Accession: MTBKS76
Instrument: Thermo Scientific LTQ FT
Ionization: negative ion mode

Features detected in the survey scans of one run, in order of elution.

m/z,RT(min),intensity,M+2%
581.654,27.81,5.8e3,-
965.263,27.83,1.4e4,-
665.232,27.83,8.7e3,-
627.325,27.83,8.0e3,-
984.229,27.83,6.0e3,-
803.229,27.86,2.2e4,-
833.116,27.86,7.3e3,-
672.144,27.86,5.6e3,-
207.060,27.86,5.3e3,-
757.222,27.88,8.6e3,-
853.100,27.88,7.5e3,-
479.121,27.90,1.1e4,-
755.338,27.90,7.6e3,-
505.137,27.90,7.5e3,-
417.177,27.90,7.1e3,-
1291.328,27.90,5.0e3,-
749.158,27.93,2.4e4,-
609.172,27.93,9.1e3,-
779.169,27.93,8.8e3,-
745.124,27.93,5.9e3,-
898.112,27.93,5.5e3,-
960.266,27.93,5.5e3,-
637.180,27.93,5.3e3,-
710.165,27.93,5.0e3,-
831.116,27.96,3.8e4,-
612.155,27.96,2.5e4,-
830.122,27.96,2.5e4,-
785.113,27.96,1.8e4,-
300.028,27.96,1.7e4,-
739.111,27.96,6.4e3,-
699.181,27.96,5.9e3,-
792.132,27.96,5.7e3,-
697.332,27.96,5.1e3,-
719.075,27.96,4.9e3,-
759.238,27.96,4.8e3,-
823.234,27.98,2.6e4,-
1220.310,27.98,1.2e4,-
691.073,27.98,9.4e3,-
447.094,27.98,9.0e3,-
607.132,27.98,7.8e3,-
667.107,27.98,4.7e3,-
678.139,28.01,2.2e4,-
897.107,28.01,1.3e4,-
713.113,28.01,8.8e3,-
945.292,28.01,7.2e3,-
301.036,28.01,6.3e3,-
291.145,28.01,4.7e3,-
843.289,28.03,1.2e4,-
899.105,28.03,9.3e3,-
435.131,28.03,9.2e3,-
611.173,28.03,7.8e3,-
708.066,28.03,6.4e3,-
657.175,28.06,6.6e3,-
1033.311,28.06,5.0e3,-
306.077,28.09,2.0e4,-
1219.307,28.09,2.0e4,-
495.116,28.09,1.5e4,-
627.195,28.09,9.4e3,-
688.787,28.09,9.3e3,-
358.094,28.09,8.0e3,-
457.209,28.09,7.8e3,-
860.229,28.09,6.3e3,-
1110.540,28.11,2.4e4,-
580.140,28.11,9.3e3,-
668.116,28.11,7.1e3,-
662.100,28.11,6.7e3,-
640.069,28.11,6.0e3,-
851.100,28.11,5.7e3,-
680.789,28.14,3.5e4,-
521.125,28.14,2.7e4,-
958.260,28.14,2.6e4,-
791.130,28.14,1.7e4,-
709.275,28.14,9.5e3,-
793.813,28.14,8.6e3,-
841.855,28.14,8.1e3,-
1060.267,28.14,7.4e3,-
1168.546,28.14,7.0e3,-
671.079,28.14,5.7e3,-
996.338,28.14,4.7e3,-
832.120,28.16,1.5e4,-
725.149,28.16,1.3e4,-
601.132,28.16,1.2e4,-
678.791,28.16,8.7e3,-
679.140,28.16,5.7e3,-
1314.593,28.16,5.0e3,-
798.222,28.16,4.9e3,-
581.153,28.18,1.5e4,-
287.056,28.18,9.7e3,-
497.189,28.18,9.0e3,-
517.098,28.18,6.4e3,-
669.081,28.21,1.2e4,-
563.103,28.21,9.8e3,-
1163.316,28.23,1.6e4,-
1188.304,28.23,9.9e3,-
1074.310,28.26,2.6e4,-
855.156,28.26,1.8e4,-
815.229,28.26,1.4e4,-
788.193,28.26,1.2e4,-
833.125,28.26,1.1e4,-
609.183,28.26,9.2e3,-
829.159,28.26,7.2e3,-
779.167,28.26,6.7e3,-
555.119,28.28,3.6e4,-
1335.352,28.28,2.5e4,-
775.833,28.28,2.3e4,-
1077.925,28.28,2.0e4,-
807.122,28.28,1.8e4,-
805.122,28.28,1.6e4,-
1030.277,28.28,1.1e4,-
609.195,28.28,6.2e3,-
1176.342,28.30,1.2e4,-
597.386,28.30,5.1e3,-
727.143,28.33,3.7e4,-
677.174,28.33,3.7e4,-
395.193,28.33,2.0e4,-
762.833,28.33,1.6e4,-
1004.400,28.33,1.3e4,-
597.115,28.33,6.2e3,-
522.128,28.33,5.8e3,-
417.120,28.35,1.7e4,-
947.380,28.35,1.5e4,-
1430.647,28.35,1.4e4,-
653.175,28.35,1.3e4,-
1128.549,28.35,1.0e4,-
795.131,28.35,1.0e4,-
1047.304,28.38,3.8e4,36
741.191,28.38,2.5e4,-
1217.362,28.38,2.5e4,-
679.109,28.38,2.3e4,-
677.111,28.38,2.1e4,-
1193.362,28.38,2.0e4,-
507.152,28.38,1.5e4,-
579.173,28.38,1.2e4,-
821.149,28.38,1.1e4,-
946.296,28.40,3.7e4,-
839.137,28.40,3.3e4,60
1476.647,28.40,3.3e4,33
733.160,28.40,3.0e4,-
846.214,28.40,2.2e4,-
738.326,28.40,1.9e4,-
705.112,28.40,1.5e4,-
681.148,28.40,1.4e4,-
619.166,28.40,1.3e4,-
459.131,28.40,1.2e4,-
619.071,28.40,9.7e3,-
697.110,28.40,6.9e3,-
847.810,28.42,2.8e4,-
737.824,28.47,2.7e4,-
815.140,28.47,2.1e4,-
755.812,28.47,2.0e4,-
450.113,28.47,1.8e4,-
709.162,28.49,3.4e4,-
433.115,28.49,3.3e4,-
678.792,28.49,2.8e4,-
791.130,28.52,2.6e4,-
1020.403,28.52,2.5e4,-
631.145,28.52,2.0e4,-
853.101,28.52,1.4e4,-
817.130,28.52,1.1e4,-
671.069,28.54,2.6e4,-
897.106,28.54,2.3e4,-
739.117,28.54,1.9e4,-
1033.311,28.54,1.8e4,-
301.031,28.54,1.7e4,-
899.106,28.54,1.3e4,-
619.276,28.54,9.0e3,-
1205.323,28.57,3.5e4,-
719.073,28.57,2.2e4,-
1213.819,28.57,2.0e4,-
713.112,28.57,1.7e4,-
925.216,28.59,4.2e4,-
907.738,28.59,3.1e4,-
1243.445,28.59,2.6e4,-
672.142,28.59,2.5e4,-
609.265,28.59,9.0e3,-
609.206,28.62,2.7e4,-
609.242,28.62,1.8e4,-
1212.314,28.64,3.3e4,-
1329.790,28.64,3.0e4,-
1206.326,28.64,2.6e4,-
609.076,28.64,2.4e4,-
609.050,28.64,1.7e4,-
609.224,28.64,1.7e4,-
1423.355,28.67,3.7e4,-
1232.297,28.67,2.7e4,-
907.236,28.67,2.6e4,-
699.179,28.67,2.4e4,-
1423.028,28.70,4.0e4,-
609.104,28.70,3.3e4,-
609.067,28.70,2.5e4,-
1237.794,28.70,2.3e4,-
609.251,28.70,1.8e4,-
608.995,28.70,1.7e4,-
609.032,28.70,1.3e4,-
609.277,28.70,1.0e4,-
1212.816,28.72,3.6e4,-
609.085,28.72,3.1e4,-
301.035,28.72,2.8e4,-
603.009,28.72,1.9e4,-
609.058,28.72,1.6e4,-
609.041,28.72,1.3e4,-
609.023,28.72,1.2e4,-
609.295,28.72,1.2e4,-
925.718,28.75,3.2e4,-
1219.123,28.75,1.1e4,-
690.076,28.75,1.0e4,-
1218.288,28.77,3.0e4,-
1243.946,28.77,2.9e4,-
1336.473,28.77,2.3e4,-
1217.289,28.77,2.2e4,-
1243.301,28.77,1.8e4,-
673.067,28.77,1.4e4,-
653.137,28.82,1.6e4,-
739.110,28.82,1.5e4,-
755.811,28.85,3.3e4,-
791.128,28.85,3.0e4,-
1131.281,28.85,2.3e4,-
713.110,28.85,1.8e4,-
899.103,28.85,1.7e4,-
619.070,28.85,1.6e4,-
897.105,28.88,2.4e4,-
1094.542,28.88,1.8e4,-
659.395,28.90,2.9e4,-
709.161,28.90,1.5e4,-
975.885,28.90,1.5e4,-
665.173,28.90,7.1e3,-
1163.314,28.93,3.9e4,-
581.152,28.93,3.8e4,-
271.061,28.93,1.1e4,-
1145.690,28.95,2.2e4,-
543.107,28.95,2.1e4,-
589.112,28.95,1.1e4,-
604.155,28.95,9.2e3,-
249.055,28.95,9.2e3,-
625.179,28.95,9.0e3,-
611.093,28.95,8.0e3,-
898.217,28.95,6.1e3,-
218.962,28.98,2.7e4,-
348.103,28.98,1.8e4,-
220.959,28.98,1.4e4,-
815.138,28.98,6.7e3,-
971.243,29.00,1.9e4,-
596.171,29.00,1.8e4,-
667.799,29.00,1.3e4,-
581.282,29.00,1.1e4,-
660.399,29.00,1.1e4,-
394.108,29.00,1.1e4,-
803.826,29.00,9.8e3,-
856.813,29.00,5.6e3,-
1045.286,29.03,1.2e4,-
671.183,29.03,8.4e3,-
1448.668,29.03,7.1e3,-
723.300,29.03,6.5e3,-
746.827,29.03,5.8e3,-
694.804,29.06,4.4e4,-
775.787,29.06,7.4e3,-
288.060,29.08,1.6e4,-
697.163,29.08,1.5e4,-
693.058,29.08,9.5e3,-
647.053,29.10,6.3e3,-
765.773,29.13,2.4e4,-
687.795,29.13,2.1e4,-
712.783,29.13,1.3e4,-
511.031,29.13,1.1e4,-
655.788,29.13,1.1e4,-
313.056,29.13,9.6e3,-
943.319,29.13,6.4e3,-
539.141,29.13,5.7e3,-
653.174,29.13,5.0e3,-
1313.077,29.15,2.9e4,-
1266.577,29.15,2.5e4,-
1082.902,29.15,2.1e4,-
579.066,29.15,2.0e4,-
1302.546,29.15,1.6e4,-
673.776,29.15,1.4e4,-
529.035,29.15,1.1e4,-
1347.568,29.15,9.6e3,-
485.086,29.18,3.3e4,37
935.205,29.18,2.1e4,-
967.214,29.18,2.0e4,-
921.207,29.18,1.8e4,-
899.726,29.18,1.2e4,-
1308.953,29.18,9.3e3,-
531.033,29.18,8.8e3,-
553.073,29.18,6.7e3,-
737.066,29.20,1.9e4,-
631.090,29.20,1.8e4,-
1119.196,29.20,1.7e4,-
1013.218,29.20,1.7e4,-
897.212,29.20,1.2e4,-
585.084,29.20,1.1e4,-
691.059,29.20,1.1e4,-
1121.196,29.20,9.8e3,-
933.232,29.23,3.6e4,-
739.063,29.23,1.3e4,-
866.208,29.23,8.6e3,-
512.105,29.23,5.1e3,-
373.187,29.29,1.3e4,-
865.887,29.31,2.3e4,-
417.177,29.31,1.8e4,-
716.166,29.31,1.2e4,-
1400.596,29.33,3.3e4,-
1338.606,29.33,3.2e4,-
1410.592,29.33,1.6e4,-
775.786,29.36,2.8e4,-
1411.584,29.36,2.4e4,-
683.788,29.36,1.4e4,-
1357.594,29.38,3.3e4,-
913.263,29.38,3.3e4,-
1364.100,29.38,3.1e4,-
590.145,29.38,2.3e4,-
1444.566,29.38,1.8e4,-
1322.587,29.38,1.7e4,-
1321.262,29.38,1.6e4,-
728.795,29.38,1.5e4,-
1324.929,29.41,2.1e4,-
1320.592,29.41,1.0e4,-
1411.089,29.43,1.9e4,-
758.344,29.46,2.0e4,-
1445.567,29.46,1.6e4,-
1383.090,29.48,2.8e4,-
676.284,29.48,1.6e4,-
1322.084,29.48,1.3e4,-
1372.924,29.50,2.5e4,-
1436.075,29.50,1.9e4,-
625.177,29.50,1.5e4,-
831.350,29.53,3.5e4,-
876.330,29.53,1.6e4,-
1379.583,29.55,3.3e4,-
758.844,29.55,1.3e4,-
1384.102,29.55,1.3e4,-
1305.564,29.58,4.4e4,-
1311.579,29.58,2.8e4,-
696.757,29.58,1.8e4,-
1373.588,29.60,4.2e4,-
701.810,29.60,3.2e4,-
875.328,29.60,2.9e4,-
1357.079,29.60,2.7e4,-
697.757,29.60,2.1e4,-
479.119,29.60,1.6e4,-
1381.080,29.60,1.6e4,-
1311.917,29.65,1.5e4,-
1315.767,29.65,1.0e4,-
1314.461,29.67,3.4e4,-
1486.661,29.67,3.0e4,-
1333.049,29.67,2.6e4,-
1314.725,29.67,1.9e4,-
1314.347,29.67,1.6e4,-
825.868,29.70,3.0e4,-
1307.556,29.70,1.5e4,-
1315.434,29.75,2.0e4,-
1337.109,29.82,4.0e4,-
1337.258,29.84,4.0e4,-
1315.724,29.84,2.3e4,-
1373.253,29.87,4.1e4,-
1357.079,29.87,3.1e4,-
1373.925,29.89,2.6e4,-
831.350,29.92,3.0e4,-
1306.562,29.94,3.7e4,-
1383.086,29.94,1.7e4,-
875.329,29.97,3.6e4,-
755.205,29.97,3.0e4,-
1385.599,29.97,1.6e4,-
716.166,29.99,3.2e4,-
937.263,29.99,2.5e4,-
609.147,30.02,3.4e4,-
800.773,30.02,6.7e3,-
812.444,30.02,4.7e3,-
1152.546,30.04,2.2e4,-
688.804,30.04,1.5e4,-
1332.610,30.04,7.9e3,-
665.172,30.07,5.4e3,-
927.280,30.10,1.0e4,-
667.800,30.10,9.1e3,-
627.325,30.10,7.8e3,-
549.162,30.10,5.9e3,-
587.236,30.14,1.3e4,-
473.203,30.14,7.3e3,-
971.308,30.17,3.3e4,17
677.174,30.17,2.2e4,12
713.326,30.17,1.7e4,-
1017.314,30.17,7.3e3,-
839.339,30.17,5.0e3,-
617.246,30.17,4.9e3,-
913.266,30.21,2.4e4,-
720.782,30.21,1.1e4,-
773.772,30.21,6.1e3,-
568.073,30.21,4.9e3,-
664.794,30.24,3.8e4,-
435.130,30.24,1.5e4,-
1352.581,30.24,1.1e4,22
651.325,30.24,8.5e3,-
751.776,30.24,7.8e3,-
698.788,30.24,7.7e3,-
507.282,30.24,7.0e3,-
286.950,30.27,1.0e4,-
1238.584,30.27,4.9e3,-
737.326,30.30,9.0e3,-
483.185,30.30,5.4e3,-
861.212,30.33,4.2e4,11
